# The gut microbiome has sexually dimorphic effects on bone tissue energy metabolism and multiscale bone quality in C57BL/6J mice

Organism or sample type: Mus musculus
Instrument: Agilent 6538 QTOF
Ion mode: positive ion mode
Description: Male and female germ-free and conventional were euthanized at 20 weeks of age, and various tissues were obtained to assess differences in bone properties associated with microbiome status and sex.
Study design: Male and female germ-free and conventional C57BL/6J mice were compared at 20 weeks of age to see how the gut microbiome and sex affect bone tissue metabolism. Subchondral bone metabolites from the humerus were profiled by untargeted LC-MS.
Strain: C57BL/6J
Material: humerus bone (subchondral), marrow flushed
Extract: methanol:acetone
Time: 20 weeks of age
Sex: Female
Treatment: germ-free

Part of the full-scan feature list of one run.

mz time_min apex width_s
465.222 1.62 1.5e4 18
291.050 1.62 8.4e3 16
771.478 1.64 5.0e4 14
766.521 1.64 1.8e4 16
795.552 1.64 1.3e4 12
774.437 1.66 2.0e4 16
825.451 1.66 9.1e3 8
783.542 1.66 8.0e3 5
757.458 1.69 6.1e5 14
752.509 1.69 1.9e5 15
709.467 1.71 1.7e4 7
204.118 1.73 7.8e3 19
884.586 1.75 1.4e4 31
435.215 1.75 1.1e4 16
226.100 1.78 6.8e3 11
810.541 1.80 9.8e3 14
838.583 1.82 1.4e4 12
509.252 1.82 1.3e4 20
796.533 1.85 8.5e4 20
815.500 1.85 3.7e4 15
801.487 1.87 4.2e5 14
102.088 1.87 1.8e5 74
818.462 1.87 1.1e4 20
135.001 1.91 2.1e4 52
753.492 1.91 1.6e4 8
133.084 1.91 8.9e3 16
776.568 1.91 8.8e3 7
101.058 1.91 8.0e3 18
407.217 1.91 7.2e3 15
284.203 1.94 6.2e4 15
123.054 1.94 5.0e4 12
197.001 1.94 3.6e4 22
203.011 1.94 2.6e4 37
137.102 1.94 1.5e4 12
479.241 1.94 8.8e3 11
239.142 1.96 6.6e4 15
218.982 1.96 3.0e4 20
912.611 1.96 2.3e4 41
270.975 1.96 1.1e4 48
270.992 1.96 7.2e3 8
882.602 1.98 1.2e4 11
956.639 1.98 1.2e4 12
553.275 1.98 1.1e4 19
340.349 1.98 9.0e3 27
354.958 1.98 8.6e3 16
868.586 2.00 8.3e4 14
407.182 2.00 2.4e4 26
870.595 2.00 1.3e4 11
284.290 2.00 8.1e3 23
859.529 2.03 3.3e4 12
286.971 2.03 9.5e3 15
842.555 2.03 6.3e3 19
845.516 2.05 3.0e5 11
434.250 2.05 5.9e4 8
261.296 2.05 9.7e3 12
294.932 2.05 7.5e3 38
158.959 2.07 3.2e4 35
634.865 2.07 9.2e3 22
261.128 2.10 1.8e6 20
230.245 2.10 2.1e4 34
797.515 2.10 1.7e4 10
153.039 2.10 1.1e4 23
770.841 2.10 8.0e3 10
226.948 2.12 1.0e5 31
328.230 2.12 2.8e4 18
430.908 2.12 1.8e4 29
362.924 2.12 1.5e4 19
498.891 2.12 1.0e4 29
566.880 2.12 1.0e4 26
216.918 2.12 8.9e3 29
702.850 2.12 8.2e3 22
130.155 2.12 7.1e3 38
838.824 2.12 6.9e3 14
451.212 2.16 1.5e4 15
583.873 2.16 8.7e3 26
903.555 2.19 2.3e4 12
203.046 2.19 1.9e4 18
597.302 2.19 7.6e3 14
307.156 2.21 2.3e4 18
463.274 2.21 2.0e4 14
451.205 2.21 1.5e4 23
447.894 2.21 1.2e4 19
719.843 2.21 7.8e3 26
787.831 2.21 7.7e3 20
507.794 2.21 7.6e3 14
515.882 2.21 7.5e3 26
651.855 2.21 7.2e3 23
889.538 2.23 1.6e5 14
456.264 2.23 1.5e5 11
104.990 2.23 1.8e4 20
305.276 2.23 1.0e4 14
885.575 2.23 8.9e3 19
305.294 2.23 7.1e3 14
905.511 2.25 2.6e4 8
305.154 2.28 1.0e6 19
977.592 2.28 1.3e4 33
841.536 2.28 1.2e4 11
379.913 2.28 6.7e3 19
321.123 2.30 2.4e4 10
283.172 2.30 1.3e4 18
